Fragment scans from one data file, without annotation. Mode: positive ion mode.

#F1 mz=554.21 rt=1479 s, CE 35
strong (>30%): 545.09 413.48
medium (5-30%): 490.01 404.36 535.78 493.27 471.40 426.09 355.30 440.03

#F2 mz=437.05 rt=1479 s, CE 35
strong (>30%): 344.97
medium (5-30%): 308.96

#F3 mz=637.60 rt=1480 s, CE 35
strong (>30%): 628.51 509.99 509.02 452.82 573.23 470.85 564.92 619.50 618.79 470.18

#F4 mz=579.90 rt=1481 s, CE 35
strong (>30%): 570.79 561.61 452.18 562.45 559.46 429.97 515.98 451.11
medium (5-30%): 310.92 504.64

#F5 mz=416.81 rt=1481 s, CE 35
strong (>30%): 174.99
medium (5-30%): 254.19 399.34 398.36 363.35 242.15 157.21
weak (<5%): 158.13 250.11 237.22

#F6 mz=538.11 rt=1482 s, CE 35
strong (>30%): 519.40 520.19 409.97 521.10
medium (5-30%): 298.84 529.29 299.79 280.99 282.06 528.29

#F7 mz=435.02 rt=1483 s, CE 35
strong (>30%): 306.96

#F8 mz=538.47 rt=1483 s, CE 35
strong (>30%): 520.72
medium (5-30%): 409.93 529.77 300.80 464.02 474.94 283.13 281.13 411.00 298.73

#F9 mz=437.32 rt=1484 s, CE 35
strong (>30%): 344.93
medium (5-30%): 309.04
weak (<5%): 362.66

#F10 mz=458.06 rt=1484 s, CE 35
strong (>30%): 307.95 329.93
medium (5-30%): 440.24 272.93 448.57 383.96 449.42 394.97 393.86 349.02

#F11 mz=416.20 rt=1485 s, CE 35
strong (>30%): 175.03 399.30 254.20 416.06
medium (5-30%): 406.66 397.39 407.68 398.20 359.88 305.92

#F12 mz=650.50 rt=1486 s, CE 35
strong (>30%): 633.50 606.47 634.29 632.54 363.36 605.83
medium (5-30%): 607.46 521.95 515.98 641.80

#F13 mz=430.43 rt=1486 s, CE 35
strong (>30%): 355.99 421.04 359.72 244.88 307.07 358.99 355.06 412.20 365.01 302.03

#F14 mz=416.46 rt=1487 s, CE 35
strong (>30%): 175.04
medium (5-30%): 399.27 254.16 398.30 363.36 345.14 249.97 204.91
weak (<5%): 346.19 237.19

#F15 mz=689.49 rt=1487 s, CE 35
strong (>30%): 671.07 672.11 614.92 645.03
medium (5-30%): 615.60 629.16 625.96 597.79 625.08 540.02

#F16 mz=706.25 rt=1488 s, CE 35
strong (>30%): 578.42 688.54 696.68 555.72 687.54
medium (5-30%): 556.79 631.72 665.44 613.75 689.93

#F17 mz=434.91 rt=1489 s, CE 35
strong (>30%): 306.99

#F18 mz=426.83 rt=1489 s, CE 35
strong (>30%): 240.89
medium (5-30%): 297.90 344.95 214.83 258.68 298.90 307.09 409.19 232.60 408.31

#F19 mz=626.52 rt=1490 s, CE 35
strong (>30%): 617.39 553.58 562.62 609.47 618.03 608.23 498.71
medium (5-30%): 497.77 551.98 475.83

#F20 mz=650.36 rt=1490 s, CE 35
strong (>30%): 606.32 632.45 633.75 363.24
medium (5-30%): 633.10 521.98 588.34 640.57 580.49 641.75

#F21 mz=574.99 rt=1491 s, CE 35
strong (>30%): 307.11 565.45 566.19 558.13 557.12 447.08
medium (5-30%): 500.79 556.30 457.01 501.60

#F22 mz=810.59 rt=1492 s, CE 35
strong (>30%): 735.68 614.08 682.13 659.98 792.23 624.71 746.75 660.98 683.00
medium (5-30%): 717.62

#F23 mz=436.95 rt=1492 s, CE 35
strong (>30%): 344.95
medium (5-30%): 309.01
weak (<5%): 362.76

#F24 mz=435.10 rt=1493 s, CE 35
strong (>30%): 307.07

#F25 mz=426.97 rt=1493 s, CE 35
strong (>30%): 214.84 344.97 232.59 307.02
medium (5-30%): 298.97 408.33 409.13 382.29 240.90 296.78

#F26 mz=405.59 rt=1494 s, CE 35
strong (>30%): 345.05 350.88 346.14
medium (5-30%): 387.99 362.00 289.14 396.90 331.21 387.16 294.94

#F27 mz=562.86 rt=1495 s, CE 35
strong (>30%): 553.81
medium (5-30%): 544.89 554.54 545.58
weak (<5%): 489.74

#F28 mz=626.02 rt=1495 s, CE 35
strong (>30%): 608.44 609.46 607.50 616.94 553.39
medium (5-30%): 617.62 562.48 497.84 557.60 475.89

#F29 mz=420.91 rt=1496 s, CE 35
strong (>30%): 403.17 411.39 402.32 306.90 331.05 345.04 346.15 420.81 363.25 376.61

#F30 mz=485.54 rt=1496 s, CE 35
strong (>30%): 302.20
medium (5-30%): 411.15 184.05 468.04 467.01 357.02 424.43 470.00 425.17 357.86

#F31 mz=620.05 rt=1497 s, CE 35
strong (>30%): 602.33 610.78 556.65 611.51 574.36 436.31 491.59 601.30 492.38
medium (5-30%): 551.77

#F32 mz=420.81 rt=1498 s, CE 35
strong (>30%): 411.42 403.11 207.83 307.08 402.33 412.32 376.25 345.03 378.16 376.99

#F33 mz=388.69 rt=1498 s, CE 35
strong (>30%): 314.91 329.06 370.96 324.92 370.29 261.06 258.03
medium (5-30%): 388.88 360.82 313.92

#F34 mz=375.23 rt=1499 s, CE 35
strong (>30%): 307.06 311.01 223.79
medium (5-30%): 269.78 249.07 328.71 239.97 241.85 330.89 245.00

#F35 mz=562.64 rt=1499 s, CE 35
strong (>30%): 553.81
medium (5-30%): 544.88 554.52 545.58
weak (<5%): 498.50

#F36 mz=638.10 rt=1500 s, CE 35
strong (>30%): 528.88 620.47 509.93 628.66 629.49 619.65 575.04 565.60 510.94 551.62

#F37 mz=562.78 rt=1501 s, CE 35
strong (>30%): 553.82
medium (5-30%): 545.24 554.49
weak (<5%): 544.49 489.75

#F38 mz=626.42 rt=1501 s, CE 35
strong (>30%): 553.71 617.68 562.50 609.44 608.45 607.74 497.90
medium (5-30%): 557.98 551.88 476.10

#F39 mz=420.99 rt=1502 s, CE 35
strong (>30%): 306.99 411.34 403.17 412.22 402.22 420.75 346.34 345.21 355.94 347.10

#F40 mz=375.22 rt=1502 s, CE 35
strong (>30%): 307.02 310.99
medium (5-30%): 223.82 249.03 269.96 239.89 241.87 328.71 282.88 346.88

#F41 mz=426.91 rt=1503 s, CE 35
strong (>30%): 240.82 345.01 214.81
medium (5-30%): 297.99 232.50 409.09 299.12 307.10 408.16 382.35

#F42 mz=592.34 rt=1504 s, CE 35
strong (>30%): 574.46 408.36 583.72 582.92
medium (5-30%): 321.32 428.21 355.33 410.17 521.43 234.24

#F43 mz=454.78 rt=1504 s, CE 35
strong (>30%): 269.75
medium (5-30%): 287.73 345.01 242.92 391.10
weak (<5%): 409.03 260.64 437.22 454.91

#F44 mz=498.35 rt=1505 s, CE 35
strong (>30%): 489.68
medium (5-30%): 490.64 480.30

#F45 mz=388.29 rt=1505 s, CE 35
strong (>30%): 370.07 324.57 277.64 314.77 257.97 371.16 261.01 328.98 259.98 328.31

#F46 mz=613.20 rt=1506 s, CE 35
strong (>30%): 485.35 596.19 595.12 463.15 437.03 603.85
medium (5-30%): 604.64 504.02 538.98 549.41

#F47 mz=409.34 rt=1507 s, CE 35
strong (>30%): 351.87 294.21
medium (5-30%): 392.21 391.06 346.20 394.52 400.24 345.40 334.83 281.14

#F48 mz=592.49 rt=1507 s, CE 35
strong (>30%): 583.65 582.90 574.30
medium (5-30%): 408.22 465.08 528.44 321.31 464.21 575.39 428.15

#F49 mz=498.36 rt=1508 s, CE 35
strong (>30%): 489.80
weak (<5%): 489.03 480.28

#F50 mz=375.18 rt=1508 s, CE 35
strong (>30%): 307.01 310.99 223.97
medium (5-30%): 328.75 248.92 269.96 239.99 346.88 366.20 241.92

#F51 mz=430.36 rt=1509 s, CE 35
strong (>30%): 359.72 244.77 342.13 301.97 420.93 412.31 345.09 355.96 346.12 356.95

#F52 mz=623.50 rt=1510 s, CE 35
strong (>30%): 606.44 605.49
medium (5-30%): 344.25 431.22 332.21 263.07 403.20 495.13 235.09 326.21

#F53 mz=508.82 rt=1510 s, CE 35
strong (>30%): 434.83
medium (5-30%): 380.94 345.06 499.68 500.40 491.57
weak (<5%): 444.61 307.10 398.83 358.93

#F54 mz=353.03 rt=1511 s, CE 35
strong (>30%): 224.78 296.76 289.02 226.86 335.08
medium (5-30%): 242.82 244.27 225.82 201.89 353.01

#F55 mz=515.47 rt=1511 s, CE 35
strong (>30%): 498.34 257.09 174.98
medium (5-30%): 497.40 242.06 341.16 271.15 274.20 499.47 385.29

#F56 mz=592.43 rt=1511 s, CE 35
strong (>30%): 583.62 574.70 582.84 408.29
medium (5-30%): 355.33 321.29 428.29 574.09 410.19 465.00

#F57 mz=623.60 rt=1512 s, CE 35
strong (>30%): 606.49 605.65
medium (5-30%): 344.38 431.17 332.26 403.23 350.16 263.02 495.07 235.15

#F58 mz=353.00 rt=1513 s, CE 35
strong (>30%): 224.77 296.72 288.92 226.91 334.89 242.88
medium (5-30%): 225.78 344.16 244.88 201.92

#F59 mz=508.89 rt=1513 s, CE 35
strong (>30%): 434.88
medium (5-30%): 381.02 345.11 499.68 500.32 491.15
weak (<5%): 307.13 398.66 359.03 214.85

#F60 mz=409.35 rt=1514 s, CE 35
strong (>30%): 294.22 351.76
medium (5-30%): 392.21 346.08 391.26 345.09 400.78 369.85 352.83 276.21

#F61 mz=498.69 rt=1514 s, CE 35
strong (>30%): 489.82
weak (<5%): 480.34

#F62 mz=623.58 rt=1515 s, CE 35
strong (>30%): 606.46 605.51
medium (5-30%): 344.28 431.16 332.20 263.18 403.29 607.46 326.35 350.22

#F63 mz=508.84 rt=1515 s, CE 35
strong (>30%): 434.96
medium (5-30%): 500.23 380.91 345.07 491.34
weak (<5%): 490.49 499.38 307.17 500.91 358.77

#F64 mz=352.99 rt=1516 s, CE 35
strong (>30%): 224.87 296.79 289.02 226.90 242.78
medium (5-30%): 335.00 225.92 244.74 244.05 262.77

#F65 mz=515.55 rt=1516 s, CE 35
strong (>30%): 498.41 499.50 257.02 174.98 497.60
medium (5-30%): 242.12 271.12 341.33 274.18 258.23

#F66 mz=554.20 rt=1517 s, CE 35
strong (>30%): 545.13 413.49
medium (5-30%): 404.54 490.08 471.48 440.11 535.79 340.25 355.32 227.11

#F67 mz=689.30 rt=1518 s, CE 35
strong (>30%): 670.82 644.27 671.76 645.27 679.63 598.00 680.64
medium (5-30%): 539.04 626.17 615.83

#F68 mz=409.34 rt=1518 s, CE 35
strong (>30%): 294.14 351.84
medium (5-30%): 392.21 391.13 345.24 394.45 393.60 335.02 364.07 346.05

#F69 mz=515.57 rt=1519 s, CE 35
strong (>30%): 498.45 257.15 175.02 497.58
medium (5-30%): 242.06 499.53 271.14 341.24 274.24 368.19

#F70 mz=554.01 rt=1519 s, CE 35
strong (>30%): 545.05 413.35
medium (5-30%): 404.54 471.44 535.81 489.83 340.38 414.00 439.99 493.44

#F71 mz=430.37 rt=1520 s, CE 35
strong (>30%): 359.23 420.99 244.86 342.21 412.19 359.83 301.96 356.03 430.75 364.92

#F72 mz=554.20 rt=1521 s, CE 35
strong (>30%): 545.04 413.55
medium (5-30%): 404.49 490.07 471.40 340.45 535.87 355.18 227.06 439.99

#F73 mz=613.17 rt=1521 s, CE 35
strong (>30%): 485.24 596.11 595.29 437.04 463.18
medium (5-30%): 603.78 604.42 544.59 538.96 502.87

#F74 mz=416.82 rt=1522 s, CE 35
strong (>30%): 175.01
medium (5-30%): 399.26 254.14 363.25 398.23 216.13 345.01 242.20 356.31 250.09

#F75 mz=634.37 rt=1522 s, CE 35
strong (>30%): 616.34 625.15 542.10 565.58
medium (5-30%): 617.17 505.94 626.10 556.35 523.19 557.23

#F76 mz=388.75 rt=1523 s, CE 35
strong (>30%): 314.79 329.01 371.23 324.95 261.09 370.21
medium (5-30%): 379.93 306.85 257.91 330.19

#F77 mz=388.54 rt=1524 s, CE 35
strong (>30%): 315.03 329.08 370.29 380.00 277.78 324.46 371.23 325.12 261.09 257.84

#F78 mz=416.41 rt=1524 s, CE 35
strong (>30%): 175.03 399.34
medium (5-30%): 254.18 398.30 363.19 406.97 250.13 345.04 204.86 416.14

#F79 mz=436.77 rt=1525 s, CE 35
strong (>30%): 345.07
medium (5-30%): 309.01 308.06 391.05
weak (<5%): 362.75

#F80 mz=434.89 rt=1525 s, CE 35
strong (>30%): 307.05

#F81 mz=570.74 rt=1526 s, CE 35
strong (>30%): 561.61 553.03
medium (5-30%): 457.26 552.35 442.93 497.08 442.21 408.31 359.09 507.07

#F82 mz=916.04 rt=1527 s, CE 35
strong (>30%): 898.06 897.13 852.16 766.23 787.90 843.46 907.05 851.42 803.21 777.17

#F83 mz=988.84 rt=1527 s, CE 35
strong (>30%): 971.37 970.26 851.63 838.34 860.50 822.61
medium (5-30%): 710.10 929.15 764.79 925.52

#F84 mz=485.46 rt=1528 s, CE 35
strong (>30%): 302.24
medium (5-30%): 184.19 424.34 467.19 411.08 476.61 356.96 468.01 358.04 334.94

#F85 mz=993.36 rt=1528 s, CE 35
strong (>30%): 974.78
medium (5-30%): 865.04 910.09 919.70 993.14 975.74 834.89 927.12 827.67 960.61

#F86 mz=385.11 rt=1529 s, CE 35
strong (>30%): 256.97 310.99 367.17 330.03 384.82
medium (5-30%): 375.83 274.99 320.93 274.31 317.05

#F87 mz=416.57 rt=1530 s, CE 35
strong (>30%): 175.10 399.28 254.21
medium (5-30%): 398.30 363.31 406.92 344.98 242.14 216.09 288.23

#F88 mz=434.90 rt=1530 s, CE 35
strong (>30%): 307.01

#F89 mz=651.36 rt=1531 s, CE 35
strong (>30%): 633.45 634.43 606.50 632.65 363.24
medium (5-30%): 607.43 642.23 588.40 605.63 523.20

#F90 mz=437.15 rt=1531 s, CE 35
strong (>30%): 344.99
medium (5-30%): 308.98
weak (<5%): 362.86

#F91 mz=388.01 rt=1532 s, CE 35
strong (>30%): 277.70 324.51 370.17 342.92 259.95 258.06 379.29 314.13 387.79 330.26

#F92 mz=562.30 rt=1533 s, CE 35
strong (>30%): 553.73
medium (5-30%): 544.84
weak (<5%): 489.62

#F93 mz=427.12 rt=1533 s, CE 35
strong (>30%): 214.81 344.96 232.62 299.01 408.33
medium (5-30%): 382.20 307.06 409.85 409.23 417.46

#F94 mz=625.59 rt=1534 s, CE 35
strong (>30%): 608.48 607.35
medium (5-30%): 616.73 433.26 345.20 497.08 346.21 344.27 615.84 405.24

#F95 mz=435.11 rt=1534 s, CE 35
strong (>30%): 306.99

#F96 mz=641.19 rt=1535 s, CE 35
strong (>30%): 631.74 623.08 632.65 576.97 513.13 621.00 567.09
medium (5-30%): 572.72 549.07 530.77

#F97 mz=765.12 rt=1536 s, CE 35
strong (>30%): 636.99 747.34 746.46 614.95 700.69 690.94 637.98
medium (5-30%): 701.37 702.35 654.62

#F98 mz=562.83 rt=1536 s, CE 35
strong (>30%): 553.76
medium (5-30%): 544.89 554.56
weak (<5%): 489.72 545.55

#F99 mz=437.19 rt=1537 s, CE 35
strong (>30%): 344.91
medium (5-30%): 309.05

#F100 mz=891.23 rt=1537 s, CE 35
strong (>30%): 741.04
medium (5-30%): 763.01 816.73 872.55 873.58 770.80 828.07
weak (<5%): 829.30 826.78 816.02

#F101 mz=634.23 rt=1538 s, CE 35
strong (>30%): 616.51 625.13 542.09 615.71 566.08
medium (5-30%): 556.50 523.49 565.47 626.00 506.18

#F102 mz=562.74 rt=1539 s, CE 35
strong (>30%): 554.05 553.45
medium (5-30%): 545.14 544.51 489.66
weak (<5%): 498.35 480.75

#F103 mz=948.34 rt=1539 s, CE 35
strong (>30%): 888.44 819.77 820.67 797.79 929.73 818.58 932.11 873.21 816.79 904.10

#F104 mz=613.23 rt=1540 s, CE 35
strong (>30%): 485.33 604.45 596.11 595.24 437.04
medium (5-30%): 463.08 603.49 556.86 540.64 544.59

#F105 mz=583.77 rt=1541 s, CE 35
strong (>30%): 574.81 575.52
medium (5-30%): 519.74 566.16 510.96
weak (<5%): 469.95 508.83

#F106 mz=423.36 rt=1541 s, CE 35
strong (>30%): 295.04 405.01 312.94 414.06 273.02 414.77 406.08 366.68 348.92 312.22

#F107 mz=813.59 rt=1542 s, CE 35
strong (>30%): 684.82 738.75 795.36 796.48 749.23
medium (5-30%): 692.75 685.81 627.65 739.73 617.04

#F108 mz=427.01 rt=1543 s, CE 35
strong (>30%): 344.96 214.97 298.82 409.19 408.20 382.25
medium (5-30%): 306.99 417.42 410.22 232.79

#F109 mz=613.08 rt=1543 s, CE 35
strong (>30%): 596.11 485.26 595.15 603.79 604.45 463.14 437.05
medium (5-30%): 548.79 538.90 556.66

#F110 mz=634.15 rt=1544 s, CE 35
strong (>30%): 616.32 625.09
medium (5-30%): 541.97 556.37 566.02 565.40 506.25 524.27 436.31 615.37

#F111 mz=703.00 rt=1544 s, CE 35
strong (>30%): 575.01 434.78 306.98 684.62
medium (5-30%): 685.41 693.47 638.67 628.70 694.23 558.13

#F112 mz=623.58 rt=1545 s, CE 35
strong (>30%): 606.41 605.48
medium (5-30%): 344.26 431.16 332.22 262.99 326.11 403.17 350.25 235.17

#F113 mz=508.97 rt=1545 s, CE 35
strong (>30%): 434.84
medium (5-30%): 500.50 381.00 499.73 344.98 491.35 490.53 398.75
weak (<5%): 444.53 358.94

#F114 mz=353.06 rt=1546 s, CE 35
strong (>30%): 296.71 224.86 289.07 226.96
medium (5-30%): 242.83 244.84 334.98 244.15 225.97 278.88

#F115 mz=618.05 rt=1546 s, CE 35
strong (>30%): 549.22 608.76 550.01 540.53 600.25 609.56 599.30
medium (5-30%): 543.93 601.09 490.06

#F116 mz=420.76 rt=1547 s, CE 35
strong (>30%): 207.78 411.77 402.11
medium (5-30%): 377.06 403.08 378.79 346.00 364.34 356.10 306.93

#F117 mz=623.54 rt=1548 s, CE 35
strong (>30%): 606.45 605.67 344.18
medium (5-30%): 431.30 332.18 403.18 263.13 235.13 350.26 326.23

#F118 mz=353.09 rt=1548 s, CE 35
strong (>30%): 296.82 224.95 289.04 226.93
medium (5-30%): 244.72 334.80 242.89 201.92 279.05 263.02
